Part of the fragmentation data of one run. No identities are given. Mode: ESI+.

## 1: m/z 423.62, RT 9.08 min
285.43 <291>; 313.45 <272>; 329.46 <443>; 345.51 <283>; 347.49 <288>; 357.49 <332>; 361.52 <303>; 375.52 <470>
389.54 <472>; 389.58 <362>; 391.56 <272>; 405.59 <307>; 407.57 <755>; 407.61 <509>; 423.58 <999>; 423.62 <533>

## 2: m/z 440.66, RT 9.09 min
229.37 <999>; 313.45 <141>; 327.48 <141>; 331.45 <150>; 345.48 <136>; 345.51 <175>; 363.50 <164>; 363.54 <136>
373.54 <249>; 387.56 <147>; 391.53 <201>; 391.56 <373>; 405.56 <171>; 405.59 <410>; 423.59 <237>; 423.62 <377>
440.67 <110>

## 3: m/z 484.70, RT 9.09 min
329.46 <403>; 343.49 <378>; 357.49 <416>; 357.52 <395>; 375.52 <507>; 389.55 <628>; 403.54 <382>; 407.57 <549>
417.57 <765>; 417.60 <648>; 421.60 <386>; 431.63 <412>; 435.60 <999>; 435.63 <720>; 449.63 <928>; 449.66 <803>
467.65 <731>; 467.69 <609>

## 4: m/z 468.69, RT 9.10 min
299.42 <338>; 313.45 <307>; 341.48 <313>; 359.50 <386>; 373.53 <561>; 387.53 <358>; 391.56 <461>; 401.56 <522>
405.59 <363>; 415.59 <312>; 415.62 <311>; 419.55 <322>; 419.59 <905>; 433.61 <999>; 433.65 <663>; 451.61 <374>
451.64 <928>; 451.68 <462>

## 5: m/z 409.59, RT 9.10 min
257.37 <424>; 299.42 <418>; 315.47 <480>; 317.45 <546>; 331.48 <407>; 343.49 <434>; 359.50 <469>; 361.52 <659>
375.52 <444>; 375.55 <999>; 377.53 <587>; 391.56 <472>; 393.54 <668>; 393.58 <855>; 409.55 <545>; 409.59 <781>

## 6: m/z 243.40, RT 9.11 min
55.07 <52>; 57.09 <345>; 81.15 <318>; 93.16 <353>; 95.14 <217>; 95.18 <422>; 105.17 <216>; 113.17 <222>
119.20 <280>; 123.20 <218>; 147.26 <450>; 161.29 <791>; 165.29 <538>; 179.32 <469>; 189.31 <329>; 193.31 <411>
243.40 <999>

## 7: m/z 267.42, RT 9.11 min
69.14 <89>; 93.16 <149>; 95.18 <143>; 97.16 <276>; 111.19 <109>; 123.20 <142>; 139.21 <110>; 151.23 <170>
151.26 <163>; 189.31 <224>; 193.31 <273>; 199.31 <81>; 207.34 <999>; 217.34 <414>; 235.37 <829>; 267.42 <815>

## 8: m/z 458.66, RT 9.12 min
303.42 <340>; 331.45 <340>; 349.47 <432>; 349.51 <288>; 363.50 <428>; 363.54 <384>; 377.50 <364>; 377.53 <285>
381.53 <443>; 391.53 <536>; 391.56 <605>; 409.55 <999>; 409.59 <538>; 423.58 <551>; 423.62 <700>; 441.61 <509>
441.65 <297>; 458.67 <184>

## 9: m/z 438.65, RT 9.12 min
173.54 <296>; 283.41 <350>; 301.44 <290>; 329.46 <361>; 343.49 <660>; 357.52 <303>; 361.52 <515>; 371.52 <523>
375.55 <454>; 389.55 <721>; 403.57 <866>; 403.61 <348>; 407.57 <335>; 421.60 <999>; 421.64 <315>; 438.65 <448>

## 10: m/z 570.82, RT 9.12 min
166.29 <299>; 173.54 <999>; 443.61 <280>; 461.64 <294>; 475.67 <316>; 485.66 <324>; 489.66 <318>; 503.65 <309>
503.69 <452>; 521.68 <275>; 521.72 <424>; 522.72 <350>; 535.75 <585>; 535.79 <390>; 536.75 <371>; 552.91 <330>
553.78 <410>; 570.94 <562>

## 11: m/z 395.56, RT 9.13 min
73.14 <394>; 215.32 <416>; 257.37 <412>; 285.39 <371>; 289.43 <369>; 301.44 <436>; 303.42 <464>; 317.45 <444>
319.47 <373>; 329.46 <437>; 333.50 <443>; 347.49 <605>; 361.52 <789>; 363.50 <370>; 379.55 <999>; 395.56 <600>

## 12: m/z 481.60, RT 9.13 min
81.15 <103>; 89.13 <203>; 91.14 <97>; 93.16 <140>; 119.20 <122>; 127.16 <392>; 131.22 <96>; 145.19 <243>
145.24 <133>; 159.27 <142>; 287.49 <94>; 415.59 <104>; 433.58 <99>; 433.62 <108>; 447.65 <139>; 465.67 <122>
481.60 <999>; 481.68 <116>

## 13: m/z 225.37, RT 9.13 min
57.09 <552>; 81.15 <241>; 85.04 <160>; 91.14 <189>; 93.16 <220>; 95.14 <361>; 95.18 <520>; 105.17 <205>
109.17 <999>; 118.10 <176>; 119.20 <268>; 121.22 <188>; 137.23 <450>; 147.26 <270>; 151.23 <704>; 165.29 <410>
193.31 <624>; 225.37 <236>

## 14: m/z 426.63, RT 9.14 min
301.44 <446>; 315.47 <477>; 333.46 <401>; 333.50 <663>; 343.49 <379>; 351.49 <567>; 361.49 <385>; 361.52 <877>
365.56 <376>; 375.55 <490>; 379.51 <795>; 379.55 <882>; 393.54 <422>; 393.58 <999>; 411.57 <651>; 411.61 <699>

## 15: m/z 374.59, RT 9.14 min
107.16 <284>; 111.15 <161>; 115.15 <103>; 135.18 <136>; 153.21 <265>; 167.24 <704>; 177.27 <609>; 209.32 <242>
229.35 <316>; 247.38 <208>; 261.41 <378>; 275.40 <647>; 289.43 <307>; 297.43 <162>; 307.46 <999>; 308.46 <189>
325.45 <207>; 339.52 <303>

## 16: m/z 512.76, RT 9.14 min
131.20 <999>; 387.53 <300>; 387.56 <277>; 405.56 <257>; 419.59 <362>; 419.62 <305>; 433.58 <286>; 447.61 <504>
447.64 <472>; 461.67 <293>; 465.60 <273>; 465.64 <679>; 465.67 <414>; 466.64 <320>; 479.67 <530>; 479.70 <580>
480.67 <323>; 497.70 <277>

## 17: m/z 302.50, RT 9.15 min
83.17 <66>; 95.14 <64>; 113.17 <104>; 123.17 <180>; 135.25 <48>; 139.21 <203>; 147.26 <119>; 161.29 <50>
171.29 <139>; 189.31 <296>; 207.34 <673>; 217.34 <313>; 235.37 <556>; 253.39 <999>; 254.40 <52>; 271.42 <228>
285.45 <146>

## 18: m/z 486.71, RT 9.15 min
173.54 <476>; 299.42 <349>; 331.48 <323>; 359.51 <434>; 377.53 <411>; 387.53 <374>; 391.56 <597>; 401.56 <327>
405.56 <426>; 419.59 <805>; 433.62 <361>; 437.58 <441>; 437.61 <999>; 438.62 <383>; 451.64 <855>; 451.68 <405>
452.65 <364>; 469.67 <543>

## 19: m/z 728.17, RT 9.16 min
86.95 <6>; 92.07 <6>; 127.17 <6>; 146.84 <6>; 146.85 <9>; 287.70 <7>; 470.56 <6>; 661.90 <10>
674.09 <8>; 692.12 <47>; 693.12 <23>; 710.15 <176>; 711.15 <90>; 728.02 <10>; 728.18 <999>

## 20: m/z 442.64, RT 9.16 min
289.43 <345>; 299.42 <327>; 317.45 <467>; 335.48 <442>; 345.48 <336>; 349.47 <325>; 349.51 <577>; 353.51 <349>
363.50 <428>; 367.50 <405>; 367.54 <523>; 377.53 <847>; 395.53 <556>; 395.56 <999>; 409.59 <913>; 427.62 <535>

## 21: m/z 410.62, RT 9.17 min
273.42 <319>; 301.44 <417>; 315.44 <333>; 315.47 <493>; 333.46 <307>; 333.50 <442>; 343.49 <409>; 347.49 <329>
347.53 <358>; 361.49 <502>; 361.52 <664>; 375.52 <307>; 375.55 <786>; 393.54 <555>; 393.58 <999>; 410.59 <306>

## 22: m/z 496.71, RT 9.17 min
369.54 <311>; 387.56 <288>; 401.56 <421>; 415.59 <315>; 419.59 <358>; 429.62 <581>; 433.65 <241>; 443.65 <428>
447.61 <672>; 461.67 <999>; 462.68 <290>; 479.67 <778>; 480.67 <298>; 496.74 <345>

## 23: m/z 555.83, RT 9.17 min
95.18 <93>; 126.15 <696>; 173.54 <116>; 277.53 <183>; 278.42 <130>; 320.51 <86>; 402.67 <999>; 403.67 <333>
430.69 <196>; 489.66 <104>; 489.70 <105>; 507.69 <103>; 507.73 <85>; 521.72 <118>; 521.76 <108>; 539.78 <111>
555.83 <240>; 555.96 <89>

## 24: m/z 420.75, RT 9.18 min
73.10 <112>; 106.19 <63>; 173.54 <51>; 270.55 <107>; 283.41 <37>; 288.58 <909>; 289.58 <137>; 311.44 <39>
329.46 <43>; 343.49 <65>; 361.52 <43>; 371.52 <49>; 389.55 <59>; 403.57 <84>; 403.61 <62>; 420.59 <37>
420.62 <53>; 420.75 <999>

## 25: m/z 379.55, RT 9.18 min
173.54 <360>; 241.36 <324>; 259.39 <339>; 285.43 <318>; 287.41 <293>; 301.44 <414>; 317.49 <327>; 329.46 <345>
345.51 <748>; 347.49 <373>; 361.52 <355>; 363.50 <291>; 363.54 <684>; 379.51 <328>; 379.55 <999>; 379.59 <310>

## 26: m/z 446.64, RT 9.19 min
173.54 <320>; 259.35 <399>; 277.38 <333>; 291.41 <430>; 305.40 <421>; 319.43 <431>; 319.47 <325>; 337.46 <529>
351.49 <402>; 365.49 <405>; 379.51 <410>; 379.55 <419>; 397.54 <999>; 411.57 <449>; 429.61 <363>; 446.63 <474>
446.66 <617>; 446.70 <221>

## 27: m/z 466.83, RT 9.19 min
357.49 <47>; 371.52 <47>; 371.55 <45>; 389.55 <56>; 389.58 <39>; 396.72 <50>; 399.54 <45>; 399.58 <46>
403.57 <49>; 417.57 <103>; 417.60 <74>; 431.60 <69>; 431.63 <79>; 432.64 <39>; 449.63 <123>; 449.66 <79>
466.67 <59>; 466.83 <999>

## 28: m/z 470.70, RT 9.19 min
279.40 <412>; 315.44 <378>; 343.49 <464>; 357.52 <476>; 361.52 <389>; 375.52 <405>; 375.55 <439>; 393.54 <340>
403.54 <346>; 403.57 <732>; 407.61 <338>; 421.57 <771>; 421.60 <812>; 435.60 <477>; 435.63 <999>; 453.63 <451>
453.66 <652>; 454.66 <220>

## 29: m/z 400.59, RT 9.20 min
95.18 <476>; 113.17 <698>; 172.30 <869>; 247.38 <462>; 255.38 <778>; 275.40 <618>; 293.39 <533>; 293.43 <539>
303.42 <493>; 307.42 <502>; 307.46 <708>; 321.45 <547>; 335.48 <999>; 353.47 <852>; 353.51 <958>; 367.54 <541>

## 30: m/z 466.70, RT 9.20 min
343.49 <67>; 357.49 <70>; 357.52 <69>; 371.55 <107>; 389.55 <93>; 389.58 <80>; 399.58 <124>; 413.61 <88>
417.57 <139>; 417.60 <126>; 431.60 <113>; 431.63 <212>; 435.60 <70>; 449.63 <143>; 449.66 <166>; 466.67 <102>
466.71 <85>; 466.83 <999>

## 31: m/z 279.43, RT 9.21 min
159.24 <72>; 159.27 <69>; 163.24 <76>; 173.27 <69>; 173.54 <78>; 177.27 <70>; 201.25 <121>; 201.33 <78>
205.29 <100>; 205.33 <86>; 219.27 <346>; 219.32 <108>; 219.36 <92>; 233.38 <72>; 247.38 <382>; 261.41 <127>
279.37 <999>; 279.43 <331>

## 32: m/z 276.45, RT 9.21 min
67.12 <60>; 91.14 <64>; 107.19 <149>; 121.22 <181>; 125.22 <138>; 131.22 <321>; 133.23 <84>; 139.25 <145>
149.24 <360>; 153.24 <386>; 167.27 <320>; 177.27 <69>; 181.30 <201>; 195.29 <999>; 213.32 <748>; 227.35 <786>

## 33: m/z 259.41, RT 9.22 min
55.07 <45>; 81.15 <110>; 91.14 <124>; 107.19 <286>; 115.15 <15>; 121.22 <352>; 125.22 <300>; 131.22 <529>
133.23 <106>; 139.25 <216>; 149.24 <495>; 153.24 <533>; 167.27 <462>; 177.27 <109>; 181.30 <177>; 195.30 <999>
213.32 <553>; 227.35 <168>

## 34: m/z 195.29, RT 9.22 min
55.07 <310>; 79.13 <268>; 81.15 <237>; 89.15 <141>; 91.14 <378>; 93.16 <286>; 107.19 <425>; 114.08 <81>
121.22 <421>; 125.18 <528>; 125.22 <377>; 131.22 <925>; 135.25 <144>; 149.24 <492>; 153.24 <285>; 167.27 <999>
177.27 <185>; 195.30 <728>

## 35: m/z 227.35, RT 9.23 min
55.07 <176>; 67.12 <198>; 79.13 <187>; 81.15 <215>; 91.14 <286>; 93.16 <225>; 107.19 <393>; 120.09 <23>
121.22 <490>; 125.22 <721>; 131.22 <700>; 139.25 <419>; 149.24 <534>; 153.24 <804>; 167.27 <845>; 177.27 <180>
195.29 <999>; 213.32 <307>

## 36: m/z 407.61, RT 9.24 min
173.54 <306>; 315.44 <270>; 329.46 <259>; 329.50 <258>; 331.48 <309>; 357.49 <285>; 359.50 <357>; 373.53 <435>
375.52 <367>; 375.55 <253>; 389.54 <273>; 389.58 <249>; 391.56 <700>; 407.54 <389>; 407.57 <999>; 407.61 <584>

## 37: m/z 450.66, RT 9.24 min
173.54 <373>; 227.35 <531>; 288.58 <260>; 341.48 <367>; 355.51 <390>; 359.51 <310>; 373.53 <435>; 387.56 <290>
401.56 <521>; 401.59 <291>; 415.59 <483>; 415.62 <425>; 415.65 <333>; 419.59 <324>; 433.62 <999>; 433.65 <514>
450.63 <335>; 450.66 <443>

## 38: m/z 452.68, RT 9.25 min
313.38 <233>; 317.45 <383>; 341.51 <354>; 345.44 <468>; 345.48 <450>; 359.50 <517>; 359.54 <360>; 377.53 <422>
387.53 <468>; 387.56 <525>; 391.56 <385>; 405.56 <940>; 405.59 <559>; 419.59 <688>; 419.62 <813>; 437.61 <999>
437.65 <648>

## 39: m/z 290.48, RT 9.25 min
111.15 <214>; 121.22 <99>; 137.23 <125>; 149.28 <191>; 153.28 <367>; 159.27 <131>; 163.27 <108>; 177.30 <531>
183.28 <485>; 195.33 <708>; 205.33 <361>; 223.35 <633>; 231.33 <98>; 241.38 <999>; 255.41 <177>; 273.42 <103>

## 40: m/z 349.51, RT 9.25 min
113.17 <438>; 123.17 <227>; 141.19 <248>; 143.21 <283>; 173.25 <999>; 187.28 <468>; 215.34 <601>; 229.35 <319>
257.41 <233>; 271.40 <355>; 287.45 <394>; 289.43 <383>; 317.45 <335>; 331.52 <269>; 333.50 <396>; 349.51 <665>
349.55 <400>

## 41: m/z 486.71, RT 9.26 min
173.54 <409>; 331.48 <320>; 345.48 <292>; 359.50 <472>; 377.53 <353>; 387.53 <424>; 391.56 <501>; 405.56 <370>
409.55 <310>; 409.59 <284>; 419.59 <786>; 419.62 <274>; 437.58 <380>; 437.61 <999>; 438.62 <298>; 451.64 <656>
451.68 <270>; 469.67 <361>

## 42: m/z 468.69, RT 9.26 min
343.49 <381>; 361.49 <376>; 361.52 <394>; 375.52 <459>; 375.55 <574>; 385.55 <383>; 389.55 <383>; 393.54 <390>
403.54 <396>; 403.57 <712>; 417.60 <329>; 421.57 <819>; 421.60 <914>; 435.60 <518>; 435.63 <999>; 435.67 <267>
453.62 <511>; 453.66 <737>

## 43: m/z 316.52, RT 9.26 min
95.14 <509>; 95.18 <78>; 111.15 <187>; 149.24 <79>; 151.23 <96>; 189.31 <295>; 191.30 <144>; 203.34 <109>
207.34 <249>; 221.37 <113>; 231.37 <512>; 249.40 <999>; 250.40 <96>; 263.43 <181>; 267.42 <154>; 281.45 <260>

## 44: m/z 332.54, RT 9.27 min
115.15 <54>; 149.21 <68>; 151.26 <61>; 159.27 <115>; 169.27 <64>; 173.54 <65>; 187.30 <213>; 205.33 <407>
215.32 <142>; 233.35 <999>; 234.35 <122>; 251.38 <297>; 265.41 <648>; 266.41 <81>; 283.43 <65>; 297.46 <76>
332.59 <79>

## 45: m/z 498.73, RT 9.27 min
343.49 <322>; 371.52 <450>; 389.55 <362>; 403.57 <436>; 421.60 <470>; 431.60 <729>; 431.63 <412>; 445.66 <354>
449.59 <336>; 449.63 <999>; 449.66 <407>; 450.63 <341>; 463.66 <876>; 463.69 <678>; 464.66 <419>; 481.68 <666>
482.69 <339>; 498.82 <472>

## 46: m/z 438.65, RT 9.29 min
283.41 <340>; 301.44 <256>; 329.46 <387>; 343.49 <636>; 357.52 <264>; 361.52 <502>; 371.52 <433>; 375.55 <403>
389.55 <755>; 403.57 <659>; 403.61 <457>; 407.57 <280>; 421.60 <999>; 421.64 <318>; 438.61 <313>; 438.65 <398>

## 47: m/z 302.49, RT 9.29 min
101.12 <15>; 111.15 <78>; 111.19 <49>; 135.25 <88>; 137.20 <37>; 151.23 <88>; 157.26 <46>; 161.29 <39>
171.29 <110>; 189.31 <169>; 199.31 <78>; 207.34 <382>; 217.34 <258>; 225.37 <80>; 235.37 <506>; 253.39 <999>
254.40 <59>

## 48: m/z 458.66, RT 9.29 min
173.54 <371>; 303.42 <359>; 331.48 <355>; 345.51 <362>; 349.47 <416>; 363.50 <447>; 377.50 <400>; 377.53 <356>
381.53 <401>; 391.53 <506>; 391.56 <659>; 409.56 <999>; 409.59 <713>; 423.59 <503>; 423.62 <685>; 441.61 <506>
458.67 <165>

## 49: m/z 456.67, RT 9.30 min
287.41 <308>; 301.44 <305>; 329.47 <392>; 347.49 <456>; 361.52 <579>; 365.52 <281>; 375.52 <271>; 379.55 <547>
389.55 <627>; 389.58 <293>; 393.58 <268>; 407.54 <314>; 407.57 <999>; 421.60 <695>; 421.64 <339>; 439.63 <528>
439.67 <182>; 456.68 <143>

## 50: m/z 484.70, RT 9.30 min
357.49 <435>; 371.55 <340>; 375.52 <481>; 389.55 <428>; 389.58 <358>; 393.54 <330>; 403.54 <403>; 407.57 <340>
417.57 <645>; 417.60 <583>; 431.63 <341>; 435.60 <999>; 435.63 <659>; 436.60 <365>; 449.63 <578>; 449.66 <839>
467.65 <673>; 467.69 <483>

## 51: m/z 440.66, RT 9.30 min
285.43 <321>; 313.45 <393>; 327.48 <315>; 331.45 <359>; 331.48 <352>; 345.51 <471>; 363.50 <314>; 363.54 <407>
373.53 <548>; 377.53 <290>; 391.53 <551>; 391.56 <795>; 405.56 <296>; 405.59 <953>; 423.58 <506>; 423.62 <999>
440.67 <266>

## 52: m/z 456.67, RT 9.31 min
331.48 <530>; 349.51 <362>; 359.50 <400>; 363.50 <442>; 377.50 <430>; 391.56 <893>; 409.56 <999>; 423.62 <846>
441.61 <373>

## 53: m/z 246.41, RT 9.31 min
67.12 <38>; 81.15 <22>; 91.14 <76>; 105.17 <35>; 107.19 <45>; 109.21 <87>; 119.20 <23>; 133.23 <449>
143.23 <27>; 151.26 <259>; 161.26 <137>; 179.28 <152>; 197.31 <60>; 204.25 <15>; 211.34 <42>; 215.34 <999>
229.37 <93>

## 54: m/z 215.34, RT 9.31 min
55.07 <62>; 67.12 <184>; 69.10 <14>; 81.15 <126>; 91.14 <283>; 93.16 <75>; 105.17 <185>; 107.19 <157>
109.21 <321>; 119.20 <82>; 123.24 <58>; 133.23 <999>; 143.23 <72>; 151.26 <524>; 161.26 <250>; 179.28 <100>
197.31 <221>; 215.34 <704>

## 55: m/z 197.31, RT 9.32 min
55.07 <164>; 55.11 <111>; 67.12 <421>; 69.10 <27>; 79.13 <126>; 81.15 <290>; 91.14 <524>; 93.16 <140>
105.17 <379>; 107.19 <242>; 109.21 <412>; 119.20 <160>; 133.23 <999>; 137.23 <128>; 151.26 <355>; 161.26 <201>
179.28 <112>; 197.31 <149>

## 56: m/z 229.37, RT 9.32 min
55.07 <28>; 67.12 <126>; 81.15 <78>; 91.14 <240>; 93.16 <65>; 95.14 <37>; 105.17 <137>; 107.19 <123>
109.21 <216>; 119.20 <74>; 133.23 <938>; 143.23 <77>; 151.26 <478>; 161.26 <284>; 179.28 <264>; 197.31 <55>
215.34 <999>

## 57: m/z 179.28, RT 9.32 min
55.07 <54>; 67.12 <235>; 79.13 <165>; 81.15 <108>; 91.14 <638>; 93.16 <90>; 95.14 <164>; 105.14 <35>
105.17 <443>; 117.19 <154>; 119.20 <315>; 128.19 <85>; 131.22 <84>; 133.23 <999>; 143.23 <298>; 151.26 <232>
161.26 <958>; 179.28 <769>

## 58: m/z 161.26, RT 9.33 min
55.07 <44>; 67.12 <66>; 79.13 <89>; 91.14 <330>; 105.17 <386>; 107.16 <58>; 115.17 <68>; 117.19 <170>
119.20 <260>; 128.19 <116>; 131.22 <52>; 133.20 <73>; 133.23 <179>; 143.23 <161>; 146.85 <40>; 161.22 <84>
161.26 <999>; 161.29 <55>

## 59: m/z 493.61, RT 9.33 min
85.15 <145>; 89.13 <172>; 91.14 <83>; 93.16 <132>; 105.17 <104>; 117.19 <116>; 119.20 <100>; 129.20 <71>
131.22 <111>; 133.20 <165>; 133.23 <77>; 143.23 <115>; 145.24 <83>; 157.26 <84>; 211.36 <92>; 493.62 <999>
493.66 <72>; 493.69 <140>

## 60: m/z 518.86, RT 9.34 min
127.16 <8>; 173.55 <16>; 451.61 <12>; 456.80 <7>; 469.64 <13>; 482.80 <33>; 483.67 <9>; 483.72 <13>
483.81 <16>; 487.68 <9>; 500.83 <216>; 501.71 <22>; 501.75 <17>; 501.84 <96>; 518.72 <11>; 518.76 <18>
518.79 <10>; 518.86 <999>

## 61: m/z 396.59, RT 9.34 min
95.18 <384>; 145.24 <228>; 201.29 <303>; 217.34 <215>; 245.36 <308>; 262.40 <485>; 276.43 <693>; 277.42 <196>
294.46 <239>; 301.44 <195>; 319.47 <218>; 336.51 <999>; 347.49 <302>; 361.52 <222>; 379.55 <321>; 396.59 <174>
396.68 <174>

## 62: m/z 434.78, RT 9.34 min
75.12 <147>; 85.11 <37>; 106.19 <52>; 155.22 <36>; 270.55 <63>; 288.58 <999>; 289.58 <137>; 297.44 <27>
343.49 <37>; 357.52 <44>; 375.55 <34>; 385.55 <43>; 399.58 <37>; 403.57 <36>; 417.60 <81>; 417.64 <31>
434.61 <43>; 434.78 <898>

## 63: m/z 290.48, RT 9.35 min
93.16 <149>; 107.19 <151>; 111.15 <359>; 121.18 <146>; 159.27 <151>; 163.27 <140>; 167.31 <228>; 177.30 <175>
195.33 <547>; 205.33 <255>; 217.34 <195>; 223.35 <752>; 231.33 <195>; 241.38 <999>; 255.41 <284>; 259.35 <152>

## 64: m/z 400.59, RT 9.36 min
113.17 <473>; 159.22 <447>; 173.55 <474>; 247.34 <440>; 261.37 <420>; 275.40 <657>; 293.43 <647>; 303.42 <504>
307.46 <792>; 321.45 <583>; 325.45 <447>; 335.48 <710>; 353.47 <667>; 353.51 <999>; 361.52 <427>; 367.54 <561>

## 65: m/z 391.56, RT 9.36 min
149.17 <999>; 167.20 <126>; 238.45 <163>; 253.37 <212>; 271.40 <207>; 285.43 <178>; 299.42 <175>; 313.45 <237>
313.49 <168>; 331.48 <200>; 343.49 <206>; 357.52 <310>; 359.50 <294>; 373.53 <248>; 375.55 <442>; 391.52 <276>
391.56 <877>; 391.60 <431>

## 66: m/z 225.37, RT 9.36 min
55.07 <41>; 71.12 <108>; 81.15 <169>; 85.04 <27>; 93.16 <102>; 95.18 <261>; 105.17 <105>; 109.21 <104>
121.22 <103>; 123.20 <111>; 125.18 <103>; 147.26 <197>; 149.24 <211>; 165.29 <258>; 183.32 <143>; 193.31 <174>
197.35 <113>; 225.37 <999>

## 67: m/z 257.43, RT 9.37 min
55.07 <19>; 81.15 <96>; 93.16 <69>; 95.18 <173>; 105.17 <57>; 109.21 <68>; 119.20 <79>; 121.22 <64>
123.20 <56>; 147.26 <113>; 165.29 <95>; 183.32 <81>; 193.31 <58>; 197.35 <110>; 207.34 <64>; 221.37 <73>
225.37 <999>

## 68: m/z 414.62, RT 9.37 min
245.36 <290>; 259.39 <348>; 287.41 <447>; 301.44 <262>; 305.44 <437>; 315.44 <268>; 319.47 <563>; 333.46 <350>
337.46 <266>; 337.50 <421>; 347.49 <589>; 351.53 <293>; 365.52 <999>; 379.55 <652>; 397.54 <288>; 397.58 <619>

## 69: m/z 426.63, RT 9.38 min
301.44 <501>; 315.47 <390>; 319.43 <363>; 319.47 <484>; 329.46 <361>; 333.50 <624>; 343.49 <352>; 347.49 <410>
351.49 <410>; 361.52 <885>; 379.51 <623>; 379.55 <961>; 393.54 <434>; 393.58 <999>; 411.57 <547>; 411.61 <672>

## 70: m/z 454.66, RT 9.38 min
327.48 <368>; 341.51 <338>; 345.48 <488>; 359.50 <565>; 359.54 <507>; 363.50 <422>; 377.53 <609>; 387.53 <529>
387.56 <634>; 391.56 <371>; 401.59 <394>; 405.56 <999>; 405.59 <662>; 419.59 <672>; 419.62 <968>; 437.61 <978>
437.65 <807>; 454.66 <342>

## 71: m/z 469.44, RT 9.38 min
168.17 <9>; 169.18 <80>; 173.54 <23>; 174.24 <185>; 175.25 <43>; 186.20 <17>; 301.27 <12>; 327.27 <12>
359.50 <12>; 391.56 <11>; 419.59 <12>; 420.59 <15>; 434.62 <13>; 434.65 <18>; 452.65 <20>; 469.44 <999>
469.65 <13>; 469.69 <11>

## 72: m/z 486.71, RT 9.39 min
173.54 <587>; 299.42 <354>; 345.48 <368>; 359.50 <483>; 377.53 <423>; 387.53 <471>; 391.56 <701>; 401.56 <354>
405.56 <526>; 409.56 <349>; 419.59 <763>; 437.58 <421>; 437.61 <999>; 437.65 <348>; 451.64 <882>; 451.68 <548>
452.65 <374>; 469.67 <491>

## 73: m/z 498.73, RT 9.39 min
373.53 <569>; 401.56 <484>; 405.59 <683>; 415.59 <393>; 419.55 <436>; 419.59 <448>; 423.58 <455>; 433.58 <478>
433.61 <866>; 447.64 <381>; 451.61 <812>; 451.64 <999>; 452.61 <449>; 465.64 <542>; 465.67 <789>; 466.68 <480>
483.67 <496>; 483.70 <454>

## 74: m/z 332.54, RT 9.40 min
81.15 <42>; 125.18 <41>; 149.21 <149>; 169.27 <51>; 173.54 <42>; 187.30 <75>; 205.33 <373>; 206.33 <39>
215.32 <71>; 233.35 <687>; 234.35 <82>; 251.38 <177>; 265.41 <999>; 266.41 <146>; 297.46 <65>; 315.47 <37>

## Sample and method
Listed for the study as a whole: Synechococcus, environmental samples
Instrument: Orbitrap ID-X
Run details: extract: PPL solid-phase extraction; material: marine dissolved organic matter; method: Orbitrap ID-X, positive mode, MS2
Project: DOM Interlab-LCMS 2021 - lab13
Tags: DOM, Interlab study
Accession: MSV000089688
